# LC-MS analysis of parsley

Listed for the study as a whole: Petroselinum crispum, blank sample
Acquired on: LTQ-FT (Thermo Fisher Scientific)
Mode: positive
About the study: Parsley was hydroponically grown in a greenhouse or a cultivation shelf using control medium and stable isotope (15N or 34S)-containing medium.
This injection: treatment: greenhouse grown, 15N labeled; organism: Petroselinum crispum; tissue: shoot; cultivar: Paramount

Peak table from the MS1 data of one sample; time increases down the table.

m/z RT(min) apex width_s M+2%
265.015 9.28 6.0e4 6 -
581.599 9.31 5.5e4 13 -
526.209 9.31 4.9e4 11 -
650.020 9.31 4.7e4 17 -
690.647 9.31 3.8e4 19 -
480.453 9.31 3.4e4 11 -
552.521 9.31 3.3e4 11 -
736.689 9.31 3.1e4 11 -
1381.249 9.31 2.8e4 14 -
442.018 9.31 2.4e4 7 -
552.547 9.37 4.9e4 15 -
266.016 9.37 4.3e4 17 -
213.017 9.40 3.6e4 21 -
526.237 9.43 7.5e4 15 -
1105.059 9.43 4.7e4 13 -
850.060 9.43 3.9e4 13 -
920.895 9.43 2.8e4 11 -
394.973 9.46 3.2e4 22 -
526.222 9.50 9.3e4 11 -
480.464 9.50 6.8e4 11 -
197.040 9.50 4.7e4 21 -
423.954 9.50 4.4e4 15 -
502.304 9.50 3.1e4 15 -
257.977 9.53 9.8e4 17 -
480.477 9.53 4.8e4 17 -
334.873 9.53 3.1e4 17 -
243.000 9.53 3.0e4 27 -
424.955 9.53 2.6e4 19 -
241.999 9.56 8.6e4 26 -
197.040 9.56 8.2e4 36 -
850.022 9.56 4.9e4 6 -
296.970 9.56 2.8e4 12 -
409.273 9.56 2.7e4 32 -
690.634 9.56 2.5e4 18 -
381.049 9.56 2.4e4 14 -
613.930 9.60 1.1e5 20 -
423.954 9.60 3.9e4 20 -
243.997 9.60 3.2e4 18 -
234.960 9.60 2.7e4 10 -
334.866 9.60 2.5e4 14 -
425.029 9.60 2.3e4 10 -
151.035 9.63 6.6e4 27 -
483.904 9.63 5.0e4 29 -
283.026 9.63 4.0e4 28 -
409.295 9.63 3.7e4 22 -
613.897 9.63 2.6e4 24 -
267.013 9.66 1.0e5 27 -
690.677 9.66 7.2e4 28 -
167.012 9.66 3.5e4 19 -
552.542 9.68 8.6e4 25 -
502.311 9.68 4.8e4 40 -
381.067 9.68 4.5e4 12 -
315.741 9.68 2.8e4 22 -
581.643 9.71 8.7e4 7 -
613.956 9.71 7.4e4 9 -
736.746 9.71 5.9e4 10 -
581.655 9.71 4.5e4 14 -
442.056 9.71 3.1e4 16 -
218.983 9.71 2.4e4 29 -
442.026 9.74 6.2e4 39 -
356.474 9.74 4.5e4 35 -
282.990 9.77 3.6e4 25 -
425.952 9.77 3.2e4 20 -
185.023 9.77 2.7e4 29 -
480.466 9.80 1.2e5 22 -
736.702 9.80 1.1e5 32 -
1381.271 9.80 1.0e5 7 -
552.536 9.80 9.9e4 28 -
213.017 9.80 9.4e4 12 -
1105.029 9.80 8.9e4 25 -
480.461 9.80 8.6e4 10 -
442.031 9.80 8.1e4 18 -
409.289 9.80 6.5e4 31 -
1004.580 9.80 6.2e4 7 -
920.867 9.80 6.2e4 18 -
502.305 9.80 5.8e4 22 -
381.063 9.80 5.8e4 16 -
315.738 9.80 4.7e4 9 -
439.932 9.80 4.6e4 27 -
394.973 9.80 4.2e4 22 -
283.026 9.80 4.1e4 23 -
281.996 9.80 3.9e4 25 -
467.926 9.80 3.8e4 16 -
425.029 9.80 3.0e4 18 -
394.668 9.80 2.6e4 11 -
258.978 9.80 2.5e4 27 -
789.324 9.83 6.9e4 31 -
356.478 9.83 6.2e4 22 -
218.983 9.83 3.0e4 16 -
241.999 9.86 1.1e5 28 39
480.481 9.86 8.8e4 17 -
552.553 9.86 8.3e4 9 -
442.043 9.86 6.2e4 16 -
356.486 9.86 4.8e4 18 -
167.012 9.86 4.5e4 22 -
334.882 9.86 3.8e4 19 -
299.003 9.86 3.3e4 27 -
169.046 9.86 3.2e4 20 -
597.884 9.86 2.5e4 9 -
197.041 9.89 8.9e4 31 -
650.067 9.89 8.4e4 23 -
266.016 9.89 8.3e4 16 -
613.949 9.89 7.1e4 19 -
409.300 9.89 5.6e4 18 -
192.061 9.89 4.6e4 49 -
208.039 9.89 4.0e4 31 -
190.002 9.89 4.0e4 23 -
234.961 9.89 3.4e4 37 -
480.472 9.92 9.4e4 13 -
552.547 9.92 9.0e4 23 -
192.062 9.92 6.7e4 40 -
442.037 9.92 6.2e4 40 -
334.876 9.92 5.9e4 23 -
409.292 9.92 5.3e4 15 -
334.885 9.92 4.2e4 25 -
390.437 9.92 3.2e4 15 -
298.673 9.92 3.0e4 22 -
273.954 9.92 2.8e4 18 -
467.927 9.92 2.6e4 11 -
690.666 9.95 9.3e4 40 -
285.972 9.95 5.5e4 18 -
499.883 9.95 4.5e4 15 -
369.924 9.95 4.5e4 13 -
315.734 9.95 4.0e4 23 -
613.861 9.95 3.8e4 15 -
169.045 9.95 3.6e4 23 -
334.869 9.95 3.6e4 20 -
356.463 9.95 3.4e4 18 -
410.951 9.95 3.1e4 40 -
266.019 9.95 2.8e4 16 -
690.646 9.98 1.2e5 6 -
480.456 9.98 1.2e5 9 -
552.522 9.98 1.2e5 7 -
442.020 9.98 8.1e4 15 -
483.904 9.98 7.6e4 11 -
409.277 9.98 7.6e4 9 -
296.971 9.98 7.4e4 18 -
239.966 9.98 6.4e4 20 -
381.057 9.98 5.7e4 40 -
502.295 9.98 5.4e4 23 -
381.052 9.98 4.5e4 11 -
208.039 9.98 4.4e4 40 -
185.023 9.98 3.7e4 23 -
447.428 9.98 3.2e4 27 -
441.929 9.98 2.6e4 13 -
581.581 10.02 9.7e4 7 -
581.590 10.02 9.6e4 9 -
650.008 10.02 8.6e4 9 -
613.899 10.02 8.1e4 9 -
526.199 10.02 7.7e4 9 -
690.632 10.02 7.6e4 11 -
552.503 10.02 7.3e4 9 -
613.891 10.02 6.2e4 9 -
480.447 10.02 5.3e4 27 -
690.622 10.02 5.0e4 16 -
382.449 10.02 4.4e4 11 -
920.839 10.02 4.1e4 15 -
282.991 10.02 3.8e4 13 -
234.961 10.02 3.6e4 22 -
259.975 10.02 3.0e4 15 -
371.957 10.02 2.3e4 16 -
613.929 10.04 1.1e5 16 -
552.529 10.04 5.9e4 13 -
850.028 10.04 4.9e4 13 -
789.318 10.04 4.3e4 13 -
190.002 10.04 3.4e4 34 -
356.470 10.04 2.6e4 11 -
239.967 10.04 2.6e4 15 -
526.234 10.07 1.1e5 9 -
480.475 10.07 8.2e4 9 -
356.484 10.07 5.1e4 7 -
850.053 10.07 4.8e4 5 -
167.013 10.07 4.3e4 25 -
920.884 10.07 4.0e4 9 -
315.742 10.07 3.2e4 7 -
167.013 10.07 2.7e4 13 -
690.657 10.10 5.5e4 9 -
736.728 10.10 2.9e4 13 -
381.071 10.10 2.3e4 9 -
206.886 10.74 1.1e5 23 -
702.667 10.74 2.6e4 10 -
274.873 10.74 2.4e4 14 -
753.634 10.78 6.7e4 12 35
837.596 10.78 5.7e4 10 41
610.719 10.78 5.0e4 16 -
752.635 10.78 4.9e4 12 -
584.712 10.78 4.5e4 12 -
358.835 10.78 4.0e4 16 -
778.642 10.78 3.9e4 16 80
630.689 10.78 3.4e4 14 -
1132.461 10.78 3.0e4 12 -
864.602 10.78 3.0e4 12 -
703.667 10.78 2.9e4 10 23
881.576 10.78 2.6e4 14 -
619.705 10.78 2.5e4 14 -
526.211 10.78 2.4e4 10 -
376.807 10.81 1.2e5 16 -
669.673 10.81 9.5e4 10 13
962.539 10.81 7.3e4 12 97
668.674 10.81 6.1e4 12 -
694.681 10.81 6.1e4 12 -
1046.500 10.81 4.6e4 10 96
526.758 10.81 4.5e4 16 -
585.711 10.81 4.4e4 12 24
714.650 10.81 4.1e4 12 -
546.728 10.81 4.0e4 14 -
921.557 10.81 4.0e4 8 26
442.796 10.81 3.8e4 16 -
836.597 10.81 3.8e4 12 -
798.612 10.81 3.7e4 12 -
882.572 10.81 3.5e4 12 -
745.648 10.81 3.4e4 12 23
862.603 10.81 3.3e4 14 -
612.717 10.81 3.1e4 16 -
787.628 10.81 3.1e4 12 31
618.706 10.81 2.8e4 12 -
786.629 10.81 2.7e4 10 -
966.535 10.81 2.6e4 12 -
744.648 10.81 2.5e4 10 -
946.565 10.81 2.5e4 12 81
1130.459 10.81 2.4e4 10 -
462.766 10.81 2.4e4 14 -
630.670 10.88 5.3e4 9 -
970.494 10.88 3.8e4 7 -
757.610 10.88 2.8e4 10 -
713.632 10.88 2.4e4 8 -
718.609 10.91 8.5e4 18 -
675.629 10.91 3.8e4 16 -
759.591 10.91 2.8e4 16 -
717.609 10.91 2.8e4 16 -
676.627 10.91 2.8e4 11 -
616.676 10.91 2.7e4 16 -
636.645 10.91 2.5e4 20 -
448.753 10.91 2.4e4 14 -
635.628 10.94 4.2e4 11 -
591.668 10.94 3.2e4 12 -
636.627 10.94 3.2e4 11 -
590.669 10.94 3.1e4 14 -
212.841 10.94 2.5e4 14 -
638.606 10.97 1.1e5 11 -
722.567 10.97 9.4e4 11 79
806.529 10.97 8.0e4 11 85
470.683 10.97 8.0e4 11 -
640.604 10.97 6.4e4 11 -
432.727 10.97 6.2e4 9 -
212.842 10.97 6.1e4 11 -
298.802 10.97 5.6e4 12 -
678.607 10.97 3.4e4 11 -
812.485 10.97 3.3e4 9 -
258.848 10.97 3.2e4 9 -
976.450 10.97 3.2e4 12 49
974.453 10.97 2.9e4 12 -
814.483 10.97 2.9e4 7 -
681.585 10.97 2.7e4 7 -
606.606 10.97 2.6e4 7 -
593.647 10.97 2.5e4 11 -
650.018 10.97 2.5e4 12 -
551.667 10.97 2.5e4 9 -
677.608 10.97 2.4e4 11 -
552.665 10.97 2.4e4 11 -
721.587 10.97 2.4e4 11 -
526.210 10.97 2.4e4 10 -
637.626 10.97 2.4e4 9 -
382.763 11.00 8.1e4 14 -
594.646 11.00 4.6e4 9 -
890.490 11.00 4.1e4 12 106
472.681 11.00 3.4e4 9 -
720.588 11.00 2.8e4 12 -
810.523 11.00 2.4e4 11 -
634.647 11.03 1.1e5 16 -
633.648 11.03 3.7e4 12 -
674.630 11.03 2.9e4 14 -
532.714 11.03 2.5e4 16 -
700.637 11.03 2.4e4 16 -
800.572 11.05 1.0e5 20 89
884.533 11.05 6.7e4 20 83
672.651 11.05 4.6e4 9 -
968.496 11.05 4.2e4 18 -
1054.456 11.05 4.0e4 9 -
1052.457 11.05 3.4e4 9 -
804.568 11.05 2.9e4 16 -
480.468 11.05 2.7e4 45 -
843.552 11.05 2.6e4 16 -
720.607 11.05 2.5e4 16 -
630.671 11.08 5.2e4 9 -
581.627 11.08 3.9e4 11 -
629.671 11.08 3.6e4 11 -
671.652 11.08 3.4e4 12 -
798.596 11.08 3.2e4 5 -
713.633 11.08 2.8e4 9 -
862.604 11.14 3.8e4 25 -
526.206 11.14 3.6e4 17 -
619.705 11.14 2.8e4 27 -
526.233 11.17 4.9e4 17 -
420.910 11.17 2.9e4 11 -
878.674 11.17 2.8e4 11 -
871.590 11.17 2.7e4 13 36
504.872 11.17 2.5e4 11 -
542.828 11.17 2.5e4 11 -
948.562 11.17 2.3e4 17 -
627.692 11.20 1.1e5 27 -
711.654 11.20 9.7e4 27 -
837.596 11.20 8.1e4 11 41
584.712 11.20 7.0e4 29 -
921.557 11.20 4.5e4 25 -
1132.461 11.20 4.0e4 25 31
661.686 11.20 3.9e4 13 -
586.710 11.20 3.2e4 29 -
1006.517 11.20 3.1e4 11 -
864.601 11.20 3.1e4 24 -
696.679 11.20 3.1e4 27 -
710.751 11.20 3.0e4 10 -
745.648 11.20 3.0e4 24 -
612.717 11.20 2.9e4 29 -
794.712 11.20 2.8e4 11 -
526.241 11.20 2.8e4 10 -
702.668 11.20 2.7e4 13 -
753.683 11.20 2.6e4 8 -
946.566 11.20 2.6e4 29 -
920.558 11.20 2.4e4 25 -
964.537 11.24 1.1e5 27 -
668.674 11.24 1.0e5 15 -
795.615 11.24 9.0e4 29 -
752.635 11.24 7.0e4 29 -
610.719 11.24 6.2e4 27 -
526.758 11.24 5.7e4 27 -
442.796 11.24 5.6e4 29 -
694.681 11.24 5.4e4 27 -
778.642 11.24 4.8e4 27 -
358.835 11.24 4.8e4 29 -
274.873 11.24 3.6e4 15 -
703.667 11.24 3.6e4 17 -
1050.499 11.24 3.4e4 27 -
780.640 11.24 3.3e4 25 -
829.609 11.24 3.2e4 15 -
552.547 11.24 3.0e4 24 -
660.687 11.24 3.0e4 16 -
787.629 11.24 3.0e4 25 -
528.756 11.24 2.8e4 25 -
1105.058 11.24 2.7e4 20 -
744.649 11.24 2.7e4 15 -
671.671 11.24 2.6e4 15 -
1089.483 11.24 2.5e4 22 54
1049.502 11.24 2.4e4 10 -
576.725 11.24 2.3e4 19 -
291.851 11.27 2.6e4 27 -
208.884 11.30 5.4e4 20 -
526.225 11.30 5.0e4 12 -
736.711 11.30 3.8e4 32 -
925.539 11.30 3.3e4 15 -
1008.500 11.30 2.4e4 9 -
380.775 11.33 1.2e5 11 -
464.736 11.33 1.1e5 11 -
342.819 11.33 1.1e5 8 -
632.659 11.33 8.5e4 9 -
884.544 11.33 8.3e4 9 82
802.580 11.33 8.3e4 11 -
630.676 11.33 7.9e4 9 -
678.665 11.33 7.0e4 11 -
968.505 11.33 5.8e4 11 91
581.628 11.33 5.5e4 15 -
596.701 11.33 5.5e4 9 -
672.656 11.33 5.4e4 11 37
671.657 11.33 5.1e4 9 -
548.698 11.33 5.1e4 9 -
466.734 11.33 5.0e4 11 -
382.773 11.33 4.9e4 9 -
650.054 11.33 4.9e4 13 -
680.663 11.33 4.6e4 9 -
713.638 11.33 4.6e4 11 -
840.579 11.33 4.4e4 9 -
613.940 11.33 4.2e4 12 -
634.657 11.33 4.2e4 9 -
258.857 11.33 4.0e4 9 -
1052.465 11.33 3.9e4 11 -
480.477 11.33 3.5e4 24 -
1138.426 11.33 3.3e4 15 -
510.742 11.33 3.0e4 8 -
588.694 11.33 2.6e4 11 -
1136.423 11.33 2.6e4 17 -
587.696 11.33 2.5e4 8 -
883.559 11.33 2.4e4 17 -
800.583 11.37 9.2e4 9 -
629.677 11.37 6.0e4 11 -
756.617 11.37 5.3e4 13 31
1054.465 11.37 4.6e4 9 -
715.636 11.37 3.9e4 9 -
755.618 11.37 3.5e4 12 -
797.598 11.37 3.4e4 15 -
799.598 11.37 3.4e4 13 -
1105.018 11.37 2.9e4 15 -
344.817 11.37 2.9e4 9 -
888.541 11.37 2.7e4 9 -
585.711 11.40 7.9e4 27 -
836.597 11.40 5.2e4 25 -
1381.291 11.40 3.3e4 27 -
629.689 11.40 2.6e4 27 -
669.176 11.40 2.4e4 23 -
753.635 11.43 1.1e5 25 40
1046.501 11.43 7.1e4 25 96
